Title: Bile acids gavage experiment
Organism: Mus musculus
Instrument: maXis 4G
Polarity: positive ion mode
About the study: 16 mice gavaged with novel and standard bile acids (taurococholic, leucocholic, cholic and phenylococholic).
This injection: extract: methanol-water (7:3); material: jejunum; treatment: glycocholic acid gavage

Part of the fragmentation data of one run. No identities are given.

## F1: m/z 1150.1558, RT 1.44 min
229.153  100
230.155  19
231.169  18
306.178  2
361.205  2
405.191  2
490.186  2
572.321  2

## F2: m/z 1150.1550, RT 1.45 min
229.153  100
230.154  15
231.170  16

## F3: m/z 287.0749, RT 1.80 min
84.086  5
112.050  34
112.081  5
113.075  5
115.089  5
117.075  6
119.034  4
129.104  6
136.063  100
137.059  4
158.094  6
171.150  5
173.092  5
175.121  16
183.143  4
193.071  5
209.121  4
258.155  4

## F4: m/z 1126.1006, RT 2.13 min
188.071  80
189.074  9
205.097  100
206.100  8
922.017  15
923.013  3

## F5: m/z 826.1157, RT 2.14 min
146.061  2
188.070  47
189.077  5
205.096  24
206.098  4
622.027  100
623.033  14
624.031  3

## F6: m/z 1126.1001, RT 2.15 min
188.070  79
189.071  8
205.097  100
206.099  15
922.015  13
923.024  2

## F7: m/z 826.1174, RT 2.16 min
146.060  3
188.070  61
189.074  4
205.096  25
206.098  3
374.113  4
619.244  2
622.029  100
623.032  12

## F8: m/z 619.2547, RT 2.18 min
133.060  34
173.092  29
188.068  43
189.079  22
215.142  28
217.084  49
217.116  36
230.113  30
244.091  24
244.127  27
245.075  100
246.084  22
249.101  24
258.148  20
374.116  59
477.985  52
540.002  98
558.026  20

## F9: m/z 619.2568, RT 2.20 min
173.094  18
187.116  18
188.076  22
202.081  21
215.132  19
217.081  84
217.114  20
244.092  20
244.124  15
245.073  100
246.077  15
246.138  23
374.117  55
393.963  15
475.993  27
477.985  25
540.006  57
558.019  15

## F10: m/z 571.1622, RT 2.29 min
110.074  6
126.065  19
136.062  17
146.063  6
147.064  5
152.056  100
153.048  6
155.080  5
161.061  7
187.079  7
187.112  4
188.068  13
197.132  7
213.122  5
227.100  6
232.063  5
244.128  5
367.155  4

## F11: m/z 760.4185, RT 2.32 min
188.071  12
201.086  9
213.122  14
216.087  7
224.140  8
244.128  13
286.177  7
302.135  8
329.144  12
348.073  9
373.166  15
388.250  14
431.198  7
483.219  9
502.240  9
614.300  9
758.371  8
760.418  100

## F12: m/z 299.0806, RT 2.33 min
94.042  3
97.030  2
98.035  3
110.069  4
120.082  3
135.028  4
136.062  100
137.063  5
138.061  3
152.057  49
153.042  10
156.077  3
175.118  5
187.108  20
253.159  2
272.172  4

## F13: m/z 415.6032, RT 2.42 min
81.036  4
112.051  100
113.051  4
136.062  92
137.064  6
143.117  4
155.081  9
171.112  6
185.165  6
187.107  9
192.078  9
201.122  4
216.088  34
217.115  14
244.129  4
255.144  4
290.052  4
332.075  11

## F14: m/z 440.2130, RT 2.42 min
110.071  51
143.117  67
171.115  40
199.104  12
217.117  100
218.123  13
221.103  22
227.101  34
230.112  17
235.119  15
245.111  15
249.097  13
267.108  29
354.177  18
355.161  28
356.144  27
396.152  29
424.146  33

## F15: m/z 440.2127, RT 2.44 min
110.072  50
136.062  25
143.118  63
171.112  28
199.107  27
217.117  100
221.102  20
227.102  31
235.119  17
239.114  13
249.097  13
267.107  36
354.174  16
355.160  29
356.144  34
378.142  16
396.149  32
424.144  26

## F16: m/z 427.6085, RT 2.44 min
112.051  47
136.062  100
137.065  6
141.101  6
152.057  5
156.078  3
157.134  4
161.063  3
169.097  7
189.088  3
216.088  22
217.090  4
223.105  3
240.136  5
244.130  5
246.041  5
258.142  4
332.074  7

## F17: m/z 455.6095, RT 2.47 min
116.072  2
129.102  2
135.026  2
136.061  58
137.064  3
147.074  3
152.056  100
153.061  6
173.088  2
183.114  3
187.109  3
215.141  3
216.088  17
232.082  4
244.127  5
260.160  2
332.075  8
333.075  2

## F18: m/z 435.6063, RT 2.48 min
112.051  27
120.082  9
129.103  5
135.030  3
136.062  75
137.063  6
147.076  7
152.057  100
153.058  6
161.062  5
187.071  3
192.076  15
216.087  16
217.085  3
277.116  3
290.050  3
294.144  6
332.075  7

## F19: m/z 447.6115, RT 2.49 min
135.028  3
136.062  100
137.066  5
143.119  7
152.057  69
153.053  5
171.114  3
186.087  4
187.072  3
187.109  4
201.085  8
201.123  10
213.087  3
216.086  39
217.092  5
229.117  6
230.078  4
332.075  8

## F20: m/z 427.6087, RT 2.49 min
112.051  19
136.062  100
137.065  4
192.076  7
212.101  2
216.087  16
217.086  3
244.127  3
290.053  3
332.074  9

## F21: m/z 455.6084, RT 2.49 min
127.086  5
136.062  48
147.074  5
152.057  100
153.042  7
153.061  13
155.084  5
173.091  6
186.122  6
187.147  6
203.104  6
216.086  29
217.085  6
226.118  8
227.103  5
244.129  37
343.196  6
345.144  5

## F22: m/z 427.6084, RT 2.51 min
81.036  3
112.052  19
120.085  3
136.062  100
137.063  6
147.075  3
152.057  3
156.072  3
157.132  3
192.076  8
201.120  3
212.104  3
213.081  2
216.086  19
244.128  8
245.080  3
260.163  3
332.077  6

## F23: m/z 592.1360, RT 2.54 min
112.052  25
136.062  100
137.061  10
152.057  39
171.114  13
201.123  11
214.151  23
215.143  11
216.089  75
229.116  12
231.062  13
242.146  16
243.135  11
332.068  14
412.036  12
492.067  15
589.282  23
590.319  19

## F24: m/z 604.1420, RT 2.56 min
136.062  98
152.055  100
155.080  10
202.079  12
203.098  11
215.136  26
216.089  56
229.118  12
244.128  17
300.153  12
332.074  23
359.190  11
404.214  10
486.219  13
488.210  12
492.061  20
601.318  14
602.310  34

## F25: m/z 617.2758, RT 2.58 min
130.050  18
187.110  81
213.086  45
215.141  18
230.074  19
230.107  16
241.084  31
244.127  18
245.075  18
259.092  35
286.137  24
302.096  16
324.118  18
342.127  100
343.129  30
360.126  16
413.166  32
416.137  20

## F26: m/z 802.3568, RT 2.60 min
180.102  23
185.090  20
213.087  43
242.149  19
243.107  24
326.167  53
442.156  19
454.229  80
455.233  29
459.178  34
460.165  22
477.191  65
568.273  36
622.030  29
669.325  29
784.357  17
785.334  20
802.357  100

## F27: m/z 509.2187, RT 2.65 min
104.055  26
136.073  15
155.119  51
187.106  25
201.124  23
203.121  100
204.123  26
217.079  30
217.115  17
231.112  22
239.111  22
245.112  26
257.123  61
258.126  15
261.092  16
314.171  34
413.209  15
432.133  18

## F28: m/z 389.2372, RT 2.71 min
84.044  6
84.082  8
86.098  28
110.074  6
120.069  6
129.104  13
130.088  4
143.118  100
144.121  8
171.112  12
173.128  7
185.162  5
186.124  5
197.130  8
201.124  5
219.134  7
229.156  6
230.134  8

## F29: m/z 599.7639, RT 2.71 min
136.074  100
137.078  21
152.056  18
203.063  19
216.088  20
234.145  13
235.140  18
263.136  13
338.137  12
348.115  54
349.120  10
357.173  12
362.199  11
366.128  50
407.226  23
428.210  13
437.204  9
465.201  15

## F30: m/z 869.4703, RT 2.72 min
200.100  6
205.087  4
229.116  8
244.162  6
245.183  12
261.140  5
295.130  6
302.135  4
325.181  13
358.216  9
409.193  4
568.349  10
569.342  6
626.308  10
639.377  5
860.210  4
867.345  6
869.475  100

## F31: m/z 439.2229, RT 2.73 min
110.072  41
143.118  49
162.103  10
171.113  21
199.107  13
215.138  100
216.140  10
221.102  17
227.102  21
239.113  13
267.109  30
352.198  10
354.170  36
354.671  11
356.143  29
378.139  11
396.151  27
424.144  22

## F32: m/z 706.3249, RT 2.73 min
141.066  34
215.137  45
231.097  39
243.130  40
244.092  49
288.118  32
309.117  38
327.128  73
344.180  40
345.137  73
403.141  31
456.171  92
457.173  32
474.181  100
559.269  54
569.253  35
587.264  53
706.328  47

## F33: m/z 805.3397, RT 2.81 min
101.072  24
129.104  50
186.075  18
187.104  23
203.099  15
215.139  19
217.121  17
226.119  25
244.121  28
315.124  16
355.167  18
412.222  14
433.173  27
567.307  22
801.399  18
802.419  24
803.402  27
805.341  100

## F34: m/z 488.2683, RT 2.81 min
86.098  30
116.072  36
129.102  32
157.098  35
169.095  34
183.114  43
187.108  74
197.127  55
199.112  56
201.124  43
203.069  30
203.103  46
215.138  100
227.101  41
229.152  33
231.095  31
242.147  34
243.134  59

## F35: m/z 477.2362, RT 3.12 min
86.098  58
110.072  39
129.105  69
150.062  37
173.129  33
185.165  100
189.084  30
197.128  31
199.109  32
200.140  28
201.122  59
213.162  26
215.102  30
215.137  70
217.083  29
243.134  45
244.091  40
247.131  38

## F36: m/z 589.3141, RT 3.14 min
86.099  59
120.082  38
143.120  45
171.112  51
185.091  52
187.107  100
201.121  77
215.139  84
216.097  40
217.084  42
226.123  43
227.101  41
229.118  77
231.096  55
243.131  50
286.137  45
318.129  92
341.147  42

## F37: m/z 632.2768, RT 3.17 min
102.056  36
172.060  54
175.118  43
185.091  50
185.129  41
187.108  33
197.127  41
201.123  41
213.083  28
215.139  100
216.139  27
229.152  69
231.100  33
243.132  88
259.089  73
286.143  32
301.103  72
372.179  33

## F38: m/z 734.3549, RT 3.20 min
129.101  32
215.140  48
230.115  43
245.075  39
314.091  31
344.183  28
375.149  32
379.125  38
397.130  52
415.139  59
468.169  92
486.182  100
487.184  32
488.225  30
504.188  85
617.281  39
731.365  35
734.355  47

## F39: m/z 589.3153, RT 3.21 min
86.098  34
129.102  77
136.077  42
143.117  54
171.111  38
173.129  32
185.090  34
200.137  42
201.121  54
203.103  33
213.085  45
215.140  100
228.137  35
240.131  34
243.135  56
260.088  32
285.153  34
318.124  57

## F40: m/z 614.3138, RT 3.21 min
169.132  40
171.113  21
173.092  15
183.150  13
185.089  14
197.128  40
202.082  14
211.147  14
213.159  13
215.137  26
217.118  55
229.118  22
229.154  15
230.075  48
243.132  13
272.159  100
302.097  16
343.161  21

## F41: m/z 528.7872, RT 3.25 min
129.104  39
147.075  17
183.148  33
187.108  72
201.120  25
202.081  17
211.147  41
215.137  62
217.119  50
229.118  16
229.152  100
230.076  89
230.149  37
231.097  18
300.191  20
302.131  15
317.180  23
343.157  21

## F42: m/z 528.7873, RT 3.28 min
129.103  30
183.151  23
187.108  60
201.125  14
211.147  29
213.160  15
215.137  53
217.118  25
229.154  82
230.077  100
230.151  43
231.089  17
242.149  20
272.157  14
298.138  14
299.170  17
343.157  25
526.316  17

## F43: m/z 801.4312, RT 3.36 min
203.102  35
229.153  15
274.140  15
286.174  15
357.207  33
397.208  28
415.216  57
416.217  13
468.243  20
486.259  30
510.285  15
528.299  38
529.301  14
571.347  19
581.330  25
599.340  100
600.335  23
801.434  19

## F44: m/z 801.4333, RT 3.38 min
203.103  44
243.133  15
274.139  20
314.170  16
344.176  16
397.204  25
415.220  40
416.216  17
468.244  18
486.258  44
487.256  15
528.304  42
529.303  17
571.348  16
581.332  34
599.338  100
600.348  18
801.438  21

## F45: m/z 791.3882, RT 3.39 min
129.101  7
183.149  27
186.124  17
211.144  43
214.118  31
226.119  7
244.127  8
293.110  16
311.171  20
368.144  22
374.208  34
375.208  7
424.255  11
503.249  27
578.280  100
579.283  34
587.311  7
789.378  10

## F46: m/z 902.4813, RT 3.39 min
286.175  18
304.146  52
344.183  12
375.188  57
397.212  22
398.218  11
415.219  35
468.246  17
486.254  31
487.251  15
528.301  35
529.303  12
571.340  23
581.328  20
582.334  12
599.341  100
600.339  35
902.485  51

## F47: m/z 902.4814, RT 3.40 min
229.153  12
243.137  10
286.172  12
304.151  29
305.147  11
314.172  10
375.188  42
397.209  15
415.218  30
468.242  10
486.254  26
488.274  10
528.309  30
581.334  23
599.343  100
600.344  33
899.536  10
902.490  41

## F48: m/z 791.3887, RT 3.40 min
136.075  10
183.148  24
186.124  18
211.143  29
212.143  10
214.118  34
293.114  12
311.168  22
368.145  33
374.205  36
424.253  11
475.252  11
503.251  27
578.281  100
579.285  26
580.287  9
587.319  14
789.403  16

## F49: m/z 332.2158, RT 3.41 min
84.083  23
86.099  17
102.052  8
110.072  100
116.069  10
120.082  41
121.082  8
128.104  9
129.102  29
130.066  8
136.076  15
137.079  8
140.069  10
156.073  15
159.094  13
170.061  10
173.130  51
213.126  10

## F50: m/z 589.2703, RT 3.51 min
157.134  100
185.127  87
185.161  23
186.128  20
200.141  15
201.121  18
213.158  21
215.136  20
217.082  16
229.115  15
229.154  97
243.134  27
244.131  18
357.176  41
358.166  17
358.183  16
587.341  31
587.408  20

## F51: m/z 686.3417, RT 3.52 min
175.106  48
187.108  46
203.104  52
229.157  34
242.109  49
244.125  37
257.122  38
260.124  74
345.213  84
357.217  35
373.207  100
413.221  39
471.262  53
472.234  46
472.267  47
500.271  35
683.406  73
684.403  65

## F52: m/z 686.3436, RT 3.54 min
185.164  30
203.103  63
229.156  81
242.112  53
257.121  29
260.122  100
279.133  46
327.204  36
345.213  89
346.221  33
373.206  100
454.267  31
470.256  29
471.257  45
472.246  74
472.275  65
683.410  64
684.412  60

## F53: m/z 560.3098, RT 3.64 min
86.098  18
190.048  19
201.120  29
215.137  25
229.152  23
243.132  19
244.129  66
245.128  23
247.110  69
296.195  100
297.198  17
300.117  22
314.207  73
318.130  29
330.165  35
357.214  24
445.245  40
560.314  23

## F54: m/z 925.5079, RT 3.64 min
215.141  12
228.133  6
325.188  7
341.221  6
431.175  11
455.258  10
471.252  65
472.258  10
482.264  9
483.274  10
584.330  6
762.421  6
922.010  100
922.474  6
923.023  28
923.454  13
923.499  6
925.516  42

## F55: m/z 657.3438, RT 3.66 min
171.112  10
211.141  10
215.139  18
229.152  31
243.131  9
244.128  13
245.115  100
246.116  16
300.152  43
301.153  10
343.192  9
358.193  13
374.149  12
413.238  24
427.244  9
457.230  10
471.268  11
657.348  23

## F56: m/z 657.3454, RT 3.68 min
102.056  17
136.075  13
143.118  20
171.113  34
197.124  16
199.109  17
201.124  26
213.086  14
215.138  31
227.102  19
228.135  20
229.155  34
243.136  21
244.127  21
245.111  100
300.155  47
325.186  14
645.357  16

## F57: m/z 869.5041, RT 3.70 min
244.120  6
245.183  11
272.153  7
545.261  6
580.356  9
598.353  52
599.354  18
600.367  9
622.284  7
628.331  19
629.349  6
640.289  10
683.369  6
739.354  9
867.382  8
867.420  9
867.487  6
869.501  100

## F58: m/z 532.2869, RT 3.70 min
129.103  48
155.081  27
157.094  26
159.082  25
173.094  32
201.123  35
215.136  40
216.099  31
217.127  26
229.152  30
234.123  38
244.166  48
245.152  40
262.121  35
263.138  100
271.138  100
273.143  73
418.204  35

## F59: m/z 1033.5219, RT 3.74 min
397.197  10
399.262  7
415.222  12
416.225  9
435.188  100
436.189  21
437.176  7
486.257  17
506.235  30
507.219  8
508.223  7
528.303  25
571.358  11
581.337  12
599.338  63
600.342  16
1030.515  10
1033.521  63

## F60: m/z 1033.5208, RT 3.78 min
150.054  8
204.084  8
286.175  8
352.094  9
397.200  8
415.220  14
435.184  100
436.198  9
506.222  29
508.226  9
528.303  26
571.362  9
581.317  13
599.336  48
600.347  17
1030.511  12
1031.561  11
1033.515  35

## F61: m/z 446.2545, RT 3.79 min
86.098  17
110.072  50
129.104  29
156.077  48
169.132  34
186.121  28
187.145  21
195.087  23
197.091  20
197.127  25
199.180  16
201.123  23
213.095  16
214.118  100
215.137  34
244.127  37
270.117  48
383.203  24

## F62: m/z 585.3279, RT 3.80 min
86.098  21
110.071  25
129.101  31
171.148  28
215.140  36
229.154  60
230.075  100
230.147  36
242.148  23
243.134  18
247.111  18
286.171  23
300.191  60
315.161  25
343.159  53
357.174  20
357.212  18
583.340  19

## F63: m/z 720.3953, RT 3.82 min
86.100  12
141.102  20
244.128  15
245.120  11
279.123  12
297.157  33
391.195  14
396.224  36
504.278  19
513.298  100
514.296  53
571.299  14
572.313  12
584.297  11
717.355  16
717.393  18
718.368  11
720.396  43

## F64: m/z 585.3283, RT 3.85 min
129.102  14
171.149  22
199.145  11
215.140  10
229.153  12
230.076  100
230.148  24
231.085  13
242.151  11
298.138  8
300.188  34
301.194  10
314.166  10
315.164  13
343.159  36
428.284  9
513.298  9
529.334  13

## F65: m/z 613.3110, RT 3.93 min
86.097  17
101.069  15
129.102  26
147.079  28
147.114  21
173.128  91
189.084  15
201.122  100
203.104  46
215.139  27
227.101  22
229.121  32
229.152  16
244.129  18
315.163  17
462.261  20
611.420  18
613.304  24

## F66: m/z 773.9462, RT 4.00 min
126.022  3
337.252  2
462.266  28
463.270  8
480.276  100
481.279  31
482.279  9
498.287  18
499.291  4
516.297  22
517.302  6
518.301  2

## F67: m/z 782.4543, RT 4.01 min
355.261  3
462.265  17
463.263  5
480.275  100
481.279  30
482.279  8
496.266  2
498.287  23
499.291  5
514.288  3
516.297  32
517.302  10
518.291  3
533.326  4
534.331  4
538.278  15
539.280  3

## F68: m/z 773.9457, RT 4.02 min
126.021  2
337.252  2
355.262  2
462.265  20
463.270  6
464.268  2
480.276  100
481.279  30
482.277  9
498.286  16
499.289  4
516.297  17
517.301  5

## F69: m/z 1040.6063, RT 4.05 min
462.269  10
480.275  100
481.280  33
482.277  8
483.285  7
498.284  24
499.302  5
500.290  4
516.295  43
517.304  7
518.294  5
533.322  4
534.322  4
538.279  12
1031.593  72
1032.592  57
1033.592  27
1034.597  7

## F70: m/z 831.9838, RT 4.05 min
187.110  6
355.267  5
391.189  5
462.264  19
463.280  5
480.273  100
481.285  35
482.271  8
498.223  4
498.293  18
499.287  11
500.296  5
516.302  13
517.297  4
632.376  77
633.379  43
634.385  9
730.892  4

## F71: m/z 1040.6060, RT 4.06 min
462.278  11
480.278  100
481.278  29
482.284  14
483.281  11
498.282  27
499.295  11
500.292  4
516.298  50
517.299  18
518.292  10
533.315  9
538.279  13
1031.594  82
1032.599  60
1033.588  20
1034.615  6
1036.602  7

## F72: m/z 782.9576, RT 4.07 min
126.022  3
462.265  20
463.267  7
464.277  2
480.275  100
481.279  40
482.278  16
483.279  3
498.285  34
499.290  13
500.271  5
516.299  20
517.303  7
520.279  4
533.322  7
534.343  3
538.277  21
539.272  4

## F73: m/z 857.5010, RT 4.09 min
126.024  8
245.122  10
337.254  9
344.245  8
462.278  31
463.273  14
480.276  100
481.284  22
482.270  13
498.287  16
499.275  11
516.292  22
517.304  8
599.859  29
600.355  26
600.861  16
674.390  14
679.413  11

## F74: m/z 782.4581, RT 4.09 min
126.023  5
462.264  21
463.267  10
480.275  100
481.233  2
481.278  35
482.283  9
498.289  29
499.295  10
500.290  3
514.272  2
516.293  27
517.296  9
518.306  3
533.332  8
537.288  2
538.276  14
539.281  3
